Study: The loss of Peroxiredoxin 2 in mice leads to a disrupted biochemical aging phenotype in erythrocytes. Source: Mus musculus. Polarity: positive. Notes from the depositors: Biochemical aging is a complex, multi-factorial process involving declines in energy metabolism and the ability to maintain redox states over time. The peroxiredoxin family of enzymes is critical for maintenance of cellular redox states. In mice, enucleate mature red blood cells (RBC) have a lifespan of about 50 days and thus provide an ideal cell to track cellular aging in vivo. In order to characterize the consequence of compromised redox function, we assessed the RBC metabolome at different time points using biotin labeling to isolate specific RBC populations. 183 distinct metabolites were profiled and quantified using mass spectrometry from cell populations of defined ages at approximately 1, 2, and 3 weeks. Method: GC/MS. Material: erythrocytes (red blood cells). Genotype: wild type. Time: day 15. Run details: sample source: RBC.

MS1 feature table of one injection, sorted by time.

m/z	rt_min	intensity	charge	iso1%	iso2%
150.5	3.54	9.3e4	-	-	-
169.7	3.54	2.1e5	-	-	-
133.0	3.54	1.5e5	-	-	-
168.7	3.54	7.2e4	-	-	-
186.0	3.54	1.2e5	-	-	-
187.4	3.54	9.8e4	-	-	-
63.9	3.55	1.6e5	-	-	-
79.0	3.55	1.3e5	-	-	-
112.0	3.55	1.2e5	-	-	-
97.1	3.56	2.5e5	-	-	-
155.1	3.56	2.0e5	-	-	-
83.0	3.56	1.5e5	-	-	-
63.2	3.56	1.1e5	-	-	-
190.4	3.56	6.7e4	-	-	-
95.3	3.56	6.5e4	-	-	-
53.1	3.56	2.6e5	-	-	-
140.0	3.56	2.4e5	-	-	-
154.4	3.56	2.0e5	-	-	-
127.2	3.56	1.5e5	-	-	-
88.2	3.56	1.4e5	-	-	-
82.1	3.56	1.4e5	-	-	-
96.1	3.56	1.4e5	-	-	-
67.2	3.56	1.1e5	-	-	-
81.0	3.56	1.0e5	-	-	-
139.3	3.56	1.0e5	-	-	-
242.2	3.56	7.3e4	-	-	-
265.1	3.57	6.7e4	-	-	-
283.0	3.57	1.0e5	1	24	-
221.1	3.58	6.8e4	-	-	-
91.0	3.58	6.6e4	-	-	-
194.2	3.58	7.5e4	-	-	-
205.9	3.58	7.0e4	-	-	-
51.8	3.58	6.4e4	-	-	-
65.8	3.60	6.8e4	-	-	-
120.1	3.63	2.4e5	-	-	-
105.1	3.63	2.0e5	1	14	-
104.6	3.63	8.6e4	-	-	-
91.1	3.63	7.7e4	-	-	-
280.6	3.64	1.0e5	-	-	-
66.1	3.64	8.7e4	-	-	-
145.2	3.65	1.5e5	-	-	-
143.1	3.65	6.9e4	-	-	-
282.9	3.65	8.1e4	-	-	-
190.0	3.66	8.4e4	-	-	-
68.2	3.66	7.9e4	-	-	-
56.1	3.66	3.0e5	-	-	-
54.0	3.66	7.7e4	-	-	-
51.3	3.66	7.5e4	-	-	-
52.2	3.66	6.3e4	-	-	-
57.2	3.66	2.5e5	-	-	-
128.7	3.66	2.5e5	-	-	-
85.3	3.66	1.9e5	-	-	-
156.1	3.66	7.6e4	-	-	-
70.1	3.67	2.1e5	-	-	-
127.8	3.67	1.5e5	-	-	-
172.9	3.67	7.5e4	-	-	-
54.3	3.67	6.1e4	-	-	-
100.1	3.67	2.5e5	-	-	-
102.1	3.67	1.7e5	-	-	-
173.3	3.67	1.6e5	1	17	-
157.1	3.67	1.6e5	-	-	-
60.1	3.67	1.0e5	-	-	-
101.1	3.67	9.6e4	-	-	-
114.1	3.67	7.9e4	-	-	-
142.1	3.67	6.5e4	-	-	-
84.1	3.68	9.5e4	-	-	-
125.3	3.69	1.0e5	-	-	-
247.0	3.69	7.8e4	-	-	-
125.7	3.69	2.0e5	-	-	-
105.0	3.69	2.0e5	-	-	-
277.9	3.69	2.0e5	-	-	-
206.0	3.69	1.9e5	-	-	-
163.0	3.69	1.7e5	1	17	-
194.1	3.69	1.7e5	-	-	-
117.9	3.69	1.1e5	-	-	-
178.1	3.69	1.1e5	-	-	-
247.5	3.69	1.1e5	-	-	-
268.1	3.69	1.0e5	-	-	-
235.1	3.69	9.9e4	-	-	-
195.0	3.69	9.8e4	-	-	-
236.9	3.69	9.0e4	-	-	-
89.2	3.69	8.7e4	-	-	-
165.0	3.69	8.4e4	-	-	-
236.0	3.69	6.8e4	-	-	-
177.1	3.70	2.2e5	-	-	-
252.1	3.70	1.8e5	-	-	-
179.1	3.70	1.7e5	1	14	13
277.0	3.70	1.2e5	-	-	-
248.2	3.70	1.1e5	-	-	-
203.1	3.70	1.1e5	-	-	-
85.4	3.70	6.4e4	-	-	-
96.1	3.71	1.2e5	-	-	-
260.7	3.71	9.2e4	-	-	-
114.2	3.71	7.6e4	-	-	-
132.1	3.71	2.9e5	-	-	-
190.1	3.71	2.8e5	-	-	-
148.1	3.71	2.6e5	-	-	-
117.1	3.71	2.6e5	1	14	-
174.0	3.71	2.5e5	-	-	-
146.2	3.71	2.1e5	-	-	-
103.0	3.71	2.1e5	-	-	-
95.1	3.71	1.9e5	-	-	-
119.0	3.71	1.8e5	-	-	-
261.5	3.71	1.7e5	-	-	-
173.2	3.71	1.4e5	-	-	-
101.0	3.71	1.3e5	-	-	-
145.4	3.71	1.0e5	-	-	-
83.1	3.71	8.9e4	-	-	-
88.1	3.71	8.1e4	-	-	-
61.0	3.71	8.0e4	-	-	-
215.7	3.71	7.5e4	-	-	-
84.9	3.71	6.9e4	-	-	-
267.3	3.71	6.7e4	-	-	-
161.1	3.71	6.3e4	-	-	-
116.1	3.72	2.3e5	-	-	-
149.1	3.72	1.3e5	-	-	-
159.1	3.72	6.3e4	-	-	-
143.2	3.74	7.0e4	-	-	-
93.1	3.75	7.4e4	-	-	-
148.7	3.75	6.7e4	-	-	-
50.4	3.75	6.0e4	-	-	-
99.7	3.76	9.3e4	-	-	-
68.2	3.76	7.2e4	-	-	-
130.8	3.76	6.5e4	-	-	-
120.3	3.76	8.6e4	-	-	-
56.2	3.77	9.0e4	-	-	-
190.2	3.77	7.1e4	-	-	-
79.2	3.77	6.3e4	-	-	-
105.1	3.78	1.2e5	1	15	-
206.1	3.78	7.0e4	-	-	-
187.2	3.79	7.5e4	-	-	-
75.9	3.79	1.3e5	-	-	-
96.2	3.79	6.9e4	-	-	-
66.8	3.80	7.7e4	-	-	-
145.2	3.80	7.9e4	-	-	-
69.9	3.81	8.0e4	-	-	-
132.8	3.81	8.4e4	-	-	-
131.1	3.83	1.1e5	-	-	-
116.1	3.83	1.2e5	-	-	-
68.8	3.83	1.0e5	-	-	-
169.9	3.83	8.1e4	-	-	-
190.2	3.83	7.2e4	-	-	-
146.7	3.84	1.9e5	-	-	-
117.0	3.85	8.8e4	-	-	-
206.0	3.85	8.5e4	-	-	-
130.8	3.85	7.8e4	-	-	-
206.7	3.85	2.5e5	-	-	-
148.1	3.85	1.7e5	-	-	-
170.2	3.85	8.5e4	-	-	-
142.2	3.86	1.1e5	-	-	-
143.0	3.86	7.0e4	-	-	-
145.5	3.86	6.4e4	-	-	-
125.4	3.87	9.0e4	-	-	-
198.2	3.88	2.3e5	-	-	-
169.1	3.88	2.2e5	-	-	-
84.1	3.88	9.6e4	-	-	-
68.0	3.88	7.5e4	-	-	-
78.0	3.88	2.8e5	-	-	-
114.3	3.88	2.1e5	-	-	-
55.1	3.88	2.0e5	-	-	-
70.1	3.88	1.9e5	-	-	-
249.1	3.88	7.7e4	1	24	23
54.1	3.88	7.5e4	-	-	-
97.2	3.88	7.2e4	-	-	-
101.1	3.88	6.6e4	-	-	-
146.5	3.89	1.5e5	-	-	-
282.2	3.90	1.2e5	-	-	-
221.1	3.90	6.8e4	-	-	-
118.8	3.90	6.2e4	-	-	-
187.3	3.90	7.8e4	-	-	-
283.2	3.90	7.6e4	-	-	-
120.2	3.91	2.7e5	1	16	-
105.1	3.91	2.5e5	-	-	-
119.3	3.91	1.1e5	-	-	-
151.1	3.91	7.0e4	-	-	-
115.7	3.91	7.1e4	-	-	-
131.1	3.93	8.2e4	-	-	-
207.9	3.93	1.3e5	-	-	-
205.8	3.93	7.0e4	-	-	-
248.2	3.94	9.2e4	-	-	-
120.1	3.95	1.0e5	-	-	-
157.2	3.96	3.0e5	1	11	-
129.3	3.96	1.9e5	-	-	-
130.2	3.96	8.7e4	-	-	-
115.3	3.96	7.7e4	-	-	-
61.1	3.96	6.6e4	-	-	-
172.1	3.96	7.1e4	1	14	-
96.1	3.96	8.5e4	-	-	-
55.1	3.96	8.2e4	-	-	-
84.1	3.97	1.0e5	-	-	-
125.9	3.97	7.5e4	-	-	-
96.9	3.98	7.6e4	-	-	-
145.3	3.99	6.9e4	-	-	-
84.5	3.99	6.4e4	-	-	-
206.5	4.00	1.3e5	-	-	-
95.6	4.00	6.8e4	-	-	-
93.2	4.00	6.3e4	-	-	-
131.0	4.01	6.3e4	-	-	-
71.2	4.02	1.2e5	-	-	-
146.7	4.03	2.8e5	-	-	-
96.1	4.05	8.5e4	-	-	-
249.2	4.05	7.4e4	-	-	-
248.1	4.06	1.9e5	-	-	-
71.0	4.08	2.4e5	-	-	-
265.2	4.08	1.8e5	-	-	-
224.2	4.08	1.8e5	-	-	-
103.0	4.08	1.7e5	-	-	-
268.2	4.08	1.7e5	1	25	-
187.4	4.08	1.1e5	-	-	-
87.0	4.08	1.1e5	-	-	-
85.3	4.08	1.0e5	-	-	-
190.1	4.08	1.0e5	-	-	-
86.1	4.08	1.0e5	-	-	-
246.2	4.08	9.5e4	-	-	-
220.1	4.08	9.3e4	-	-	-
104.1	4.08	8.4e4	-	-	-
259.9	4.08	7.8e4	-	-	-
249.8	4.08	6.5e4	-	-	-
261.3	4.08	2.8e5	-	-	-
135.0	4.08	2.5e5	-	-	-
99.1	4.08	2.4e5	-	-	-
316.1	4.08	2.3e5	1	23	10
173.1	4.08	2.2e5	-	-	-
70.1	4.08	2.1e5	-	-	-
58.1	4.08	2.1e5	-	-	-
66.1	4.08	2.0e5	-	-	-
205.2	4.08	1.9e5	-	-	-
178.1	4.08	1.9e5	1	19	-
206.1	4.08	1.8e5	-	-	-
129.9	4.08	1.6e5	-	-	-
134.1	4.08	1.6e5	-	-	-
189.1	4.08	1.6e5	-	-	-
144.2	4.08	1.6e5	-	-	-
159.0	4.08	1.5e5	-	-	-
120.1	4.08	1.3e5	-	-	-
167.5	4.08	1.3e5	-	-	-
63.2	4.08	1.3e5	-	-	-
121.0	4.08	1.2e5	-	-	-
122.1	4.08	1.1e5	-	-	-
116.0	4.08	1.1e5	-	-	-
57.1	4.08	1.1e5	-	-	-
137.1	4.08	1.0e5	-	-	-
250.2	4.08	9.6e4	-	-	-
160.1	4.08	9.4e4	-	-	-
196.1	4.08	9.3e4	-	-	-
119.1	4.08	8.3e4	-	-	-
136.2	4.08	8.3e4	-	-	-
105.0	4.08	7.9e4	-	-	-
176.8	4.08	7.3e4	-	-	-
186.5	4.08	6.9e4	-	-	-
118.0	4.08	6.8e4	-	-	-
171.8	4.08	6.7e4	-	-	-
197.2	4.08	6.6e4	-	-	-
251.1	4.08	6.4e4	-	-	-
138.2	4.08	6.4e4	-	-	-
155.2	4.08	6.4e4	-	-	-
89.1	4.08	6.3e4	-	-	-
129.0	4.08	6.3e4	-	-	-
113.9	4.08	6.1e4	-	-	-
103.1	4.08	1.4e5	-	-	-
143.2	4.08	1.1e5	-	-	-
169.9	4.08	9.7e4	-	-	-
55.2	4.08	9.6e4	-	-	-
171.1	4.08	6.5e4	-	-	-
81.1	4.08	6.3e4	-	-	-
130.5	4.09	8.0e4	-	-	-
80.0	4.11	6.7e4	-	-	-
51.1	4.11	6.1e4	-	-	-
56.1	4.11	1.9e5	-	-	-
125.1	4.11	1.4e5	-	-	-
102.2	4.11	7.2e4	-	-	-
68.2	4.11	6.9e4	-	-	-
110.3	4.11	6.6e4	-	-	-
125.4	4.12	8.0e4	-	-	-
67.4	4.12	6.0e4	-	-	-
86.1	4.12	1.1e5	-	-	-
282.2	4.12	6.2e4	-	-	-
114.9	4.13	1.1e5	-	-	-
115.2	4.13	8.1e4	-	-	-
132.7	4.14	9.7e4	-	-	-
85.3	4.14	6.2e4	-	-	-
119.1	4.14	6.1e4	-	-	-
295.2	4.15	1.4e5	-	-	-
205.0	4.16	7.5e4	-	-	-
318.1	4.19	2.8e5	1	27	-
151.1	4.19	1.2e5	1	18	20
225.1	4.20	1.2e5	1	22	11
205.5	4.20	6.4e4	-	-	-
57.2	4.21	9.6e4	-	-	-
58.1	4.22	1.5e5	-	-	-
100.1	4.22	1.4e5	-	-	-
85.3	4.22	1.4e5	-	-	-
174.2	4.22	1.2e5	-	-	-
87.1	4.22	7.3e4	-	-	-
173.4	4.22	7.0e4	-	-	-
70.1	4.22	7.4e4	-	-	-
119.6	4.23	7.8e4	-	-	-
187.3	4.23	6.4e4	-	-	-
187.8	4.23	1.7e5	-	-	-
172.1	4.23	9.2e4	-	-	-
84.1	4.23	6.2e4	-	-	-
128.1	4.24	6.0e4	-	-	-
133.1	4.24	9.3e4	-	-	-
117.1	4.25	8.3e4	-	-	-
66.1	4.25	6.1e4	-	-	-
132.8	4.30	6.6e4	-	-	-
84.1	4.30	6.2e4	-	-	-
57.1	4.30	1.8e5	-	-	-
190.1	4.31	6.6e4	-	-	-
208.1	4.31	2.4e5	-	-	-
187.4	4.31	8.9e4	-	-	-
96.2	4.31	7.8e4	-	-	-
206.0	4.32	1.3e5	-	-	-
171.9	4.33	7.2e4	-	-	-
172.6	4.34	1.8e5	-	-	-
187.3	4.34	1.1e5	-	-	-
93.1	4.34	6.0e4	-	-	-
170.0	4.35	8.1e4	-	-	-
282.2	4.35	6.8e4	-	-	-
151.1	4.35	1.5e5	1	15	14
113.0	4.35	7.0e4	-	-	-
94.1	4.35	6.7e4	-	-	-
144.0	4.36	2.9e5	-	-	-
203.1	4.36	2.4e5	1	16	23
89.0	4.36	2.3e5	1	13	-
143.1	4.36	1.3e5	-	-	-
217.4	4.36	1.2e5	-	-	-
105.1	4.36	1.1e5	-	-	-
51.3	4.36	1.0e5	-	-	-
104.0	4.36	8.1e4	-	-	-
99.0	4.36	6.6e4	-	-	-
103.0	4.36	3.0e5	-	-	-
218.3	4.36	2.6e5	-	-	-
56.0	4.36	2.6e5	-	-	-
65.1	4.36	2.0e5	-	-	-
86.2	4.36	1.7e5	-	-	-
186.9	4.36	1.6e5	-	-	-
114.1	4.36	1.6e5	-	-	-
53.0	4.36	1.2e5	-	-	-
85.1	4.36	9.2e4	-	-	-
50.6	4.36	8.8e4	-	-	-
128.2	4.36	8.0e4	-	-	-
203.9	4.36	6.9e4	-	-	-
63.1	4.36	6.4e4	-	-	-
282.2	4.41	6.8e4	-	-	-
68.6	4.42	7.8e4	-	-	-
189.1	4.42	9.8e4	-	-	-
265.1	4.42	6.6e4	-	-	-
170.1	4.44	6.4e4	-	-	-
80.9	4.45	6.3e4	-	-	-
71.4	4.46	1.9e5	-	-	-
58.1	4.46	1.1e5	-	-	-
187.6	4.46	9.0e4	-	-	-
226.0	4.46	8.6e4	-	-	-
69.9	4.46	7.4e4	-	-	-
149.3	4.46	1.2e5	-	-	-
242.1	4.46	1.0e5	1	17	-
144.1	4.46	9.6e4	-	-	-
190.3	4.46	9.5e4	-	-	-
70.2	4.46	9.2e4	-	-	-
102.2	4.46	8.6e4	-	-	-
194.2	4.46	8.3e4	-	-	-
145.4	4.46	8.2e4	-	-	-
177.2	4.46	7.5e4	-	-	-
84.1	4.46	7.0e4	-	-	-
87.0	4.46	6.5e4	-	-	-
193.2	4.47	2.0e5	-	-	-
100.1	4.47	1.9e5	-	-	-
318.1	4.47	1.8e5	1	31	26
272.1	4.47	1.7e5	1	25	-
281.1	4.47	1.5e5	-	-	-
56.1	4.47	1.5e5	-	-	-
133.1	4.47	1.1e5	-	-	-
209.2	4.47	1.1e5	-	-	-
116.1	4.47	9.4e4	-	-	-
78.1	4.47	9.4e4	-	-	-
57.2	4.47	6.7e4	-	-	-
96.1	4.48	8.3e4	-	-	-
148.9	4.49	7.6e4	-	-	-
132.2	4.50	9.8e4	-	-	-
118.1	4.50	1.3e5	-	-	-
58.1	4.50	8.2e4	-	-	-
66.0	4.50	6.9e4	-	-	-
66.3	4.50	6.9e4	-	-	-
71.1	4.52	8.2e4	-	-	-
146.6	4.52	2.2e5	-	-	-
120.0	4.52	1.4e5	-	-	-
206.6	4.53	2.0e5	-	-	-
205.9	4.54	8.8e4	-	-	-
208.2	4.55	2.1e5	-	-	-
51.5	4.55	6.3e4	-	-	-
189.1	4.57	8.9e4	-	-	-
170.1	4.57	7.0e4	-	-	-
187.9	4.57	1.6e5	-	-	-
66.1	4.59	8.2e4	-	-	-
280.7	4.60	6.7e4	-	-	-
131.0	4.60	1.0e5	-	-	-
96.1	4.61	9.0e4	-	-	-
86.1	4.61	7.7e4	-	-	-
146.5	4.61	2.0e5	-	-	-
